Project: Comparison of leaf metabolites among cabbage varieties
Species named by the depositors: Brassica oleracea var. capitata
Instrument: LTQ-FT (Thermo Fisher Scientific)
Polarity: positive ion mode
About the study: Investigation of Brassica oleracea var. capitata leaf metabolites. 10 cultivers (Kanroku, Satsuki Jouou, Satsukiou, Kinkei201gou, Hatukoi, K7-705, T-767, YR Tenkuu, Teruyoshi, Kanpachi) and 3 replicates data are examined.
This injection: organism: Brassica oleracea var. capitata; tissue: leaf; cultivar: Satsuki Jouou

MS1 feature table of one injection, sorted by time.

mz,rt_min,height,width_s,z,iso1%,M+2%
323.129,22.95,9.5e3,12,-,-,-
378.039,22.98,4.2e4,33,-,-,-
320.113,23.01,1.5e4,15,-,-,-
198.185,23.05,1.5e4,23,-,-,-
834.908,23.05,1.4e4,19,-,-,-
223.589,23.05,1.3e4,21,-,-,-
1123.598,23.05,1.2e4,35,-,-,-
142.097,23.05,1.2e4,12,-,-,-
540.604,23.08,6.2e3,17,-,-,-
355.150,23.11,1.2e4,13,-,-,-
810.454,23.11,5.6e3,17,-,-,-
376.042,23.16,4.2e4,56,-,-,-
551.351,23.16,2.1e4,17,-,-,-
381.035,23.23,2.9e4,20,-,-,-
1104.706,23.23,8.7e3,17,-,-,-
811.877,23.23,7.4e3,23,-,-,-
1101.736,23.26,8.3e3,56,-,-,-
1363.513,23.29,2.9e4,8,-,-,-
391.044,23.29,2.6e4,7,-,-,-
380.037,23.29,1.3e4,14,-,-,-
532.183,23.32,3.7e4,10,-,-,-
353.133,23.32,3.5e4,10,-,-,-
532.166,23.32,3.2e4,12,-,-,-
425.596,23.32,2.3e4,8,-,-,-
1118.764,23.32,1.3e4,48,-,-,-
142.097,23.32,1.1e4,46,-,-,-
223.586,23.32,1.0e4,54,-,-,-
378.018,23.32,5.2e3,16,-,-,-
495.114,23.35,1.7e4,40,-,-,-
336.105,23.35,9.0e3,12,-,-,-
540.594,23.35,6.8e3,47,-,-,-
944.381,23.40,2.2e4,11,-,-,-
223.589,23.40,1.0e4,48,-,-,-
353.126,23.43,8.9e3,9,-,-,-
336.100,23.43,6.1e3,9,-,-,-
526.142,23.47,4.6e4,8,-,-,-
378.041,23.47,3.7e4,13,-,-,-
470.357,23.47,2.9e4,144,-,-,-
224.185,23.50,1.8e4,13,-,-,-
1118.794,23.54,7.0e3,50,-,-,-
551.351,23.57,2.5e4,24,-,-,-
308.000,23.62,1.2e4,56,-,-,-
742.220,23.65,3.4e4,9,-,-,-
224.185,23.68,1.9e4,8,-,-,-
391.284,23.68,6.7e3,11,-,-,-
609.235,23.68,6.0e3,24,-,-,-
610.274,23.72,1.9e4,44,-,-,-
626.278,23.72,6.4e3,16,-,-,-
249.206,23.75,2.1e4,20,-,-,-
540.622,23.75,5.2e3,11,-,-,-
224.185,23.84,1.6e4,25,-,-,-
376.022,23.84,6.4e3,9,-,-,-
309.997,23.87,1.3e4,35,-,-,-
612.288,23.87,7.4e3,68,-,-,-
611.264,23.87,5.3e3,30,-,-,-
1120.645,23.91,5.9e3,13,-,-,-
199.029,23.98,8.0e3,13,-,-,-
382.029,24.01,2.2e4,61,-,-,-
381.035,24.06,2.6e4,27,-,-,-
249.206,24.06,2.0e4,34,-,-,-
223.590,24.06,1.1e4,46,-,-,-
834.407,24.06,8.9e3,37,-,-,-
378.017,24.06,6.7e3,40,-,-,-
493.117,24.10,1.5e4,41,-,-,-
772.228,24.10,9.9e3,9,-,-,-
811.440,24.16,7.5e3,66,-,-,-
551.853,24.20,1.6e4,209,-,-,-
142.097,24.20,1.3e4,11,-,-,-
811.875,24.20,7.9e3,46,-,-,-
474.233,24.23,4.7e4,9,-,-,-
903.291,24.28,2.9e4,9,-,-,-
381.035,24.28,2.7e4,13,-,-,-
195.087,24.28,6.2e3,17,-,-,-
382.029,24.31,2.2e4,30,-,-,-
224.185,24.31,1.9e4,43,-,-,-
811.902,24.31,1.8e4,9,-,-,-
378.039,24.35,4.6e4,133,-,-,-
495.114,24.35,1.7e4,51,-,-,-
1123.595,24.35,8.8e3,77,-,-,-
380.037,24.38,1.4e4,59,-,-,-
198.185,24.38,1.1e4,22,-,-,-
469.360,24.38,7.4e3,20,-,-,-
1119.766,24.41,7.6e3,26,-,-,-
249.206,24.50,2.1e4,26,-,-,-
611.264,24.50,6.8e3,32,-,-,-
294.264,24.53,1.3e4,28,-,-,-
142.097,24.53,1.0e4,34,-,-,-
540.946,24.56,5.0e4,115,-,-,-
610.274,24.56,1.9e4,64,-,-,-
381.035,24.60,2.4e4,13,-,-,-
223.591,24.60,9.5e3,31,-,-,-
376.021,24.63,6.9e3,66,-,-,-
459.222,24.67,5.1e4,9,-,-,-
470.357,24.67,2.6e4,133,-,-,-
381.035,24.72,2.4e4,9,-,-,-
308.000,24.72,1.2e4,37,-,-,-
377.046,24.72,9.0e3,55,-,-,-
609.234,24.72,7.6e3,61,-,-,-
1118.763,24.72,7.5e3,15,-,-,-
818.412,24.75,2.5e4,282,-,-,-
